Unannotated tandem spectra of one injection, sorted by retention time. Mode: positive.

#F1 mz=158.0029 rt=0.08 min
<Mz>125.002 106.992 97.008 128.951 55.935 78.997 146.961 135.945 153.956 88.968 125.961 90.948 72.937 107.950 111.968 158.003 84.960 114.971 112.112 148.018</Mz>
<rel_int>1.00 0.49 0.45 0.13 0.11 0.10 0.08 0.06 0.04 0.03 0.03 0.03 0.02 0.02 0.02 0.02 0.01 0.01 0.01 0.01</rel_int>

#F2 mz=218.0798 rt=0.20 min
<Mz>200.128 218.081 84.960 194.944 191.942 200.947 200.926 102.970 180.931 200.163 191.023 199.996 190.086 162.921 182.936 88.953 72.081 208.926 176.071 128.107 149.012 56.965</Mz>
<rel_int>1.00 0.30 0.28 0.25 0.13 0.12 0.08 0.07 0.06 0.06 0.06 0.06 0.05 0.04 0.04 0.04 0.04 0.04 0.04 0.04 0.04 0.04</rel_int>

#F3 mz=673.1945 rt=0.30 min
<Mz>673.196 184.094 125.021 485.305 200.076 263.061 305.072 245.051 185.098 365.105 527.146 486.304 185.959 381.078 275.060 260.096 204.087 212.075 276.207 155.018 343.244 80.996</Mz>
<rel_int>1.00 0.89 0.47 0.33 0.22 0.17 0.15 0.14 0.12 0.10 0.10 0.09 0.05 0.05 0.04 0.03 0.03 0.03 0.03 0.03 0.02 0.02</rel_int>

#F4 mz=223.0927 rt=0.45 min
<Mz>200.077 218.087 145.049 201.078 159.051 177.061 178.073 116.071 218.984 182.066 219.089 205.133 176.076 90.055 85.028 158.066 174.097 192.108 205.053 205.098 204.112 92.059</Mz>
<rel_int>1.00 0.47 0.10 0.09 0.08 0.06 0.06 0.06 0.05 0.05 0.04 0.04 0.04 0.04 0.03 0.03 0.02 0.02 0.02 0.02 0.02 0.02</rel_int>

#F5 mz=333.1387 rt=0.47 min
<Mz>217.092 191.076 147.050 218.094 235.103 275.111 103.024 165.061 173.066 139.086 121.035 86.096 192.078 148.052 85.028 145.134 189.007 128.107 231.071 195.066 85.013 187.144</Mz>
<rel_int>1.00 0.26 0.20 0.12 0.08 0.08 0.07 0.07 0.07 0.05 0.03 0.03 0.02 0.02 0.02 0.01 0.01 0.01 0.01 0.01 0.01 0.01</rel_int>

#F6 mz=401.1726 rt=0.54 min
<Mz>242.100 182.079 383.166 401.176 260.098 271.114 202.092 200.077 220.103 323.144 335.145 309.165 218.087 70.065 187.108 293.134 254.123 365.155 384.167 243.102 112.037 224.089</Mz>
<rel_int>1.00 0.67 0.35 0.32 0.28 0.25 0.22 0.14 0.11 0.10 0.10 0.08 0.06 0.06 0.05 0.05 0.05 0.05 0.05 0.05 0.04 0.04</rel_int>

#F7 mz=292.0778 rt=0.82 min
<Mz>177.043 133.017 221.070 151.028 247.085 56.965 292.082 195.054 203.059 207.054 163.028 233.070 265.096 178.047 189.043 251.080 222.073 70.981 249.042 115.006 159.033 259.115</Mz>
<rel_int>1.00 0.71 0.65 0.38 0.27 0.25 0.22 0.21 0.20 0.19 0.15 0.15 0.14 0.10 0.10 0.09 0.09 0.08 0.08 0.06 0.06 0.05</rel_int>

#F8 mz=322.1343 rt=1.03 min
<Mz>322.137 303.141 263.136 277.096 233.070 207.054 304.144 163.028 261.130 251.082 262.133 189.044 264.139 299.048 56.965 280.174 304.006 182.081 159.027 86.060</Mz>
<rel_int>1.00 0.46 0.34 0.21 0.16 0.13 0.12 0.11 0.09 0.07 0.07 0.06 0.06 0.05 0.04 0.04 0.03 0.03 0.03 0.03</rel_int>

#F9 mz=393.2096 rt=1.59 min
<Mz>393.212 177.050 335.101 149.023 163.028 227.201 347.169 150.027 347.860 305.158 221.071 233.069 296.122 247.086 375.855 199.169 365.088 251.082 265.095 70.066 303.142 207.054</Mz>
<rel_int>1.00 0.22 0.07 0.05 0.04 0.04 0.03 0.03 0.02 0.02 0.02 0.02 0.02 0.01 0.01 0.01 0.01 0.01 0.01 0.01 0.01 0.01</rel_int>

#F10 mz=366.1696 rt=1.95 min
<Mz>366.167 307.162 347.168 305.156 308.165 306.160 233.070 207.055 90.977 321.121 348.171 277.094 163.028 120.081 251.079 193.065 189.044</Mz>
<rel_int>1.00 0.48 0.16 0.09 0.09 0.09 0.07 0.06 0.05 0.05 0.04 0.03 0.03 0.03 0.03 0.03 0.02</rel_int>

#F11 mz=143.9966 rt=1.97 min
<Mz>84.960 102.970 120.981 99.044 56.965 122.019 121.966 71.049 143.997 86.096 98.096 127.039 120.023 128.107 125.986</Mz>
<rel_int>1.00 0.24 0.10 0.06 0.05 0.03 0.02 0.02 0.02 0.02 0.02 0.01 0.01 0.01 0.01</rel_int>

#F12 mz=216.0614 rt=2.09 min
<Mz>168.051 159.046 160.035 84.960 149.074 154.054 113.964 177.056 139.048 145.048 176.938 189.006 61.011 140.020 147.033 148.053 112.025 56.965 131.974 216.062 207.056 144.040</Mz>
<rel_int>1.00 0.26 0.23 0.19 0.17 0.15 0.14 0.12 0.10 0.09 0.09 0.08 0.08 0.08 0.08 0.07 0.07 0.07 0.07 0.07 0.06 0.06</rel_int>

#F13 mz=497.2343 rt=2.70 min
<Mz>497.236 438.238 233.070 277.095 207.055 251.080 439.241 163.028 189.043 485.302 193.065 321.120 249.118 437.236</Mz>
<rel_int>1.00 0.04 0.03 0.02 0.02 0.02 0.02 0.01 0.01 0.01 0.01 0.01 0.01 0.01</rel_int>

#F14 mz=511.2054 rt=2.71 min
<Mz>511.207 233.070 207.054 163.028 277.095 251.080 189.043 409.174 221.070 177.043 145.017 453.202 247.085 321.122 282.069 119.002 259.085 100.991 249.117 365.148 181.038 452.218</Mz>
<rel_int>1.00 0.21 0.16 0.13 0.10 0.10 0.09 0.08 0.04 0.03 0.03 0.03 0.03 0.03 0.02 0.02 0.02 0.02 0.02 0.02 0.02 0.02</rel_int>

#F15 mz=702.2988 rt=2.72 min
<Mz>497.227 233.070 277.095 207.054 251.080 498.230 163.028 453.200 303.111 189.043 321.121 259.084 365.148 409.175 347.137 181.038 145.017 278.099 119.001 89.060 234.073 391.163</Mz>
<rel_int>1.00 0.30 0.26 0.18 0.16 0.10 0.10 0.08 0.08 0.08 0.07 0.03 0.03 0.03 0.02 0.02 0.02 0.01 0.01 0.01 0.01 0.01</rel_int>

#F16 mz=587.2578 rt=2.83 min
<Mz>541.252 233.069 277.095 207.054 251.080 163.028 189.043 321.121 271.130 497.226 542.256 303.110 347.137 259.085 365.148 145.017 391.164 119.001 453.200 409.173 181.038 100.991</Mz>
<rel_int>1.00 0.64 0.51 0.35 0.31 0.20 0.18 0.17 0.10 0.10 0.10 0.10 0.09 0.07 0.07 0.05 0.04 0.04 0.04 0.04 0.03 0.03</rel_int>

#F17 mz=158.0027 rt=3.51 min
<Mz>125.002 97.008 106.992 78.997 148.018 128.950 158.003 56.965 55.935 112.076 130.008 112.112</Mz>
<rel_int>1.00 0.43 0.41 0.08 0.02 0.02 0.01 0.01 0.01 0.01 0.01 0.01</rel_int>

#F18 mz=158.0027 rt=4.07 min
<Mz>125.002 97.008 106.992 78.997 56.965 148.018 57.070 158.003 112.076 112.112 130.008 128.951</Mz>
<rel_int>1.00 0.43 0.41 0.07 0.02 0.02 0.02 0.02 0.01 0.01 0.01 0.01</rel_int>

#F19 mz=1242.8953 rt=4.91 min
<Mz>355.263 373.274 426.321 356.267 337.252 391.284 374.277 319.242 245.153 213.163 159.117 227.143 427.325 241.195 209.133 199.148 81.034 227.179 147.117 145.101</Mz>
<rel_int>1.00 0.64 0.26 0.08 0.06 0.04 0.04 0.04 0.03 0.03 0.02 0.02 0.02 0.01 0.01 0.01 0.01 0.01 0.01 0.01</rel_int>

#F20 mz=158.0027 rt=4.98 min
<Mz>125.002 97.008 106.992 78.997 148.018 158.003 130.008 102.091 112.112</Mz>
<rel_int>1.00 0.43 0.42 0.08 0.02 0.02 0.01 0.01 0.01</rel_int>

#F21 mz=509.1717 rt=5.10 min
<Mz>329.199 347.210 465.182 303.183 259.158 233.142 215.132 509.172 401.221 447.172 285.172 277.168 466.186 231.126 348.212 330.203 213.116 251.152 304.186 89.060 87.044 260.161</Mz>
<rel_int>1.00 0.93 0.84 0.79 0.76 0.60 0.39 0.25 0.23 0.21 0.15 0.14 0.09 0.08 0.07 0.06 0.06 0.05 0.05 0.05 0.05 0.04</rel_int>

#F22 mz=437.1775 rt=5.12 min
<Mz>391.146 414.164 373.135 409.157 392.149 432.176 396.151 337.112 355.124 415.166 413.125 410.161 95.087 374.137</Mz>
<rel_int>1.00 0.17 0.16 0.13 0.09 0.06 0.04 0.03 0.02 0.02 0.02 0.01 0.01 0.01</rel_int>

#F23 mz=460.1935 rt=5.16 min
<Mz>391.146 373.135 414.162 392.149 409.156 396.151 337.112 355.124 374.139 415.165</Mz>
<rel_int>1.00 0.27 0.12 0.09 0.09 0.05 0.04 0.03 0.02 0.01</rel_int>

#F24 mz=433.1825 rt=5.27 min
<Mz>405.162 387.151 387.653 423.172 378.146 406.165 351.127 388.153 369.140 428.177 396.156 398.659 85.027 396.659 89.058 410.167 91.053 277.005 95.084 424.176 133.086 399.158</Mz>
<rel_int>1.00 0.68 0.13 0.11 0.09 0.09 0.08 0.06 0.05 0.05 0.04 0.03 0.03 0.02 0.02 0.02 0.01 0.01 0.01 0.01 0.01 0.01</rel_int>

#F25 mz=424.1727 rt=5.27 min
<Mz>419.168 401.157 420.170 363.177 241.982 379.162 91.054 171.138 357.145 391.173 57.070 390.672 303.156 373.162 375.179 364.179 105.070 71.086 388.168 85.029 383.149 89.060</Mz>
<rel_int>1.00 0.19 0.10 0.08 0.07 0.06 0.05 0.05 0.04 0.04 0.04 0.03 0.03 0.03 0.03 0.03 0.03 0.03 0.02 0.02 0.02 0.02</rel_int>

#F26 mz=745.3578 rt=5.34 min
<Mz>405.162 387.151 601.360 423.172 583.349 406.165 250.990 369.140 232.979 89.060 351.128 388.155 133.086 447.187 81.034 428.178 411.200 429.176 699.327 602.364 87.044 545.155</Mz>
<rel_int>1.00 0.51 0.12 0.11 0.08 0.08 0.08 0.07 0.06 0.06 0.05 0.04 0.03 0.03 0.03 0.02 0.02 0.02 0.02 0.02 0.02 0.02</rel_int>

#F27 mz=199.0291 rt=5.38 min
<Mz>125.003 106.992 158.003 176.013 97.008 174.985 78.997 148.018 74.097 83.086 69.070 55.055 130.008 81.070 163.149 97.101 57.070 56.965 107.085</Mz>
<rel_int>1.00 0.45 0.42 0.24 0.18 0.08 0.03 0.02 0.02 0.02 0.02 0.01 0.01 0.01 0.01 0.01 0.01 0.01 0.01</rel_int>

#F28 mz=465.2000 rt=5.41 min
<Mz>419.168 442.185 401.158 424.173 420.172 393.279 95.085 81.070 411.290 145.101 373.163 97.065 437.181 105.070 189.164 391.174 109.101 93.070 147.117 394.282 121.101 133.101</Mz>
<rel_int>1.00 0.21 0.18 0.16 0.08 0.06 0.05 0.04 0.04 0.04 0.04 0.04 0.04 0.03 0.03 0.03 0.03 0.03 0.03 0.03 0.03 0.03</rel_int>

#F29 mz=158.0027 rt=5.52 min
<Mz>125.002 106.992 97.008 78.997 148.018 112.112 158.003 130.008 112.076</Mz>
<rel_int>1.00 0.42 0.42 0.08 0.03 0.02 0.02 0.01 0.01</rel_int>

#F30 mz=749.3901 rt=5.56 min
<Mz>419.177 401.167 629.391 437.188 250.990 420.180 611.379 89.060 365.144 232.979 461.204 383.155 81.034 133.086 402.172 727.357 630.392 87.044 79.054 443.194 57.070 83.049</Mz>
<rel_int>1.00 0.31 0.12 0.12 0.10 0.08 0.07 0.06 0.05 0.05 0.04 0.04 0.03 0.03 0.03 0.03 0.03 0.02 0.02 0.02 0.02 0.02</rel_int>

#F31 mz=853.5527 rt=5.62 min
<Mz>283.158 301.168 265.147 401.167 609.350 419.177 527.362 591.339 284.161 627.363 81.034 383.157 610.353 319.178 79.054 302.171 365.143 81.070 509.349 91.054 528.364 437.191</Mz>
<rel_int>1.00 0.41 0.23 0.21 0.20 0.19 0.19 0.11 0.05 0.03 0.03 0.03 0.03 0.03 0.02 0.02 0.02 0.02 0.02 0.02 0.02 0.02</rel_int>

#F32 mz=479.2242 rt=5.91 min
<Mz>433.193 415.182 456.213 451.206 434.197 89.060 474.226 379.159 81.070 438.198 397.172 95.086 133.086 416.186 57.070 203.179 419.243 67.055 199.169 69.070 71.086 109.101</Mz>
<rel_int>1.00 0.37 0.12 0.12 0.10 0.09 0.05 0.05 0.05 0.05 0.05 0.05 0.04 0.04 0.04 0.03 0.03 0.03 0.03 0.03 0.02 0.02</rel_int>

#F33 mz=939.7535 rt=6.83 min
<Mz>339.221 357.231 321.210 639.487 340.224 375.242 358.235 640.490 89.060 322.213 380.248 133.086 87.044 362.236</Mz>
<rel_int>1.00 0.77 0.35 0.32 0.07 0.06 0.05 0.05 0.03 0.03 0.03 0.02 0.02 0.01</rel_int>

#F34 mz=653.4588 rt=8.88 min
<Mz>653.460 311.294 87.044 312.297 89.060 59.050 133.085 402.435 200.006 88.048 162.039 67.075 202.112</Mz>
<rel_int>1.00 0.72 0.45 0.24 0.03 0.02 0.02 0.02 0.02 0.01 0.01 0.01 0.01</rel_int>

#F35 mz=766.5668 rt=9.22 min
<Mz>227.201 285.206 199.169 255.232 171.138 283.262 228.204 57.070 95.086 286.209 59.050 89.060 71.086</Mz>
<rel_int>1.00 0.15 0.11 0.11 0.09 0.07 0.06 0.04 0.02 0.02 0.02 0.01 0.01</rel_int>

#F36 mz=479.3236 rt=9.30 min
<Mz>479.323 124.937 98.984 311.135 71.042 171.123 54.023</Mz>
<rel_int>1.00 0.35 0.32 0.12 0.03 0.03 0.02</rel_int>

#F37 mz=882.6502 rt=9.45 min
<Mz>227.201 255.232 199.169 283.261 199.133 228.205 256.235 215.128 59.049 285.205 87.044 313.237 57.070 95.085 67.055 171.138 55.055 109.101 742.635 89.060 782.609 69.070</Mz>
<rel_int>1.00 0.72 0.18 0.15 0.11 0.07 0.07 0.06 0.06 0.06 0.03 0.03 0.03 0.02 0.02 0.02 0.02 0.02 0.02 0.02 0.01 0.01</rel_int>

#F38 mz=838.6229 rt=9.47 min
<Mz>255.231 227.201 59.050 256.236 228.204 199.169 117.091 283.263 57.070 73.029 95.085 71.086 81.070 175.133 797.304</Mz>
<rel_int>1.00 1.00 0.10 0.08 0.08 0.06 0.05 0.04 0.03 0.02 0.02 0.01 0.01 0.01 0.01</rel_int>

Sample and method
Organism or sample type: Homo sapiens
Instrument: Q Exactive
Study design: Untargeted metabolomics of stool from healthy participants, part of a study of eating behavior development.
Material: stool
Extract: ethanol-water (9:1)
Method: C18 RP-UHPLC, Q Exactive, positive mode
Clinical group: healthy
Dataset: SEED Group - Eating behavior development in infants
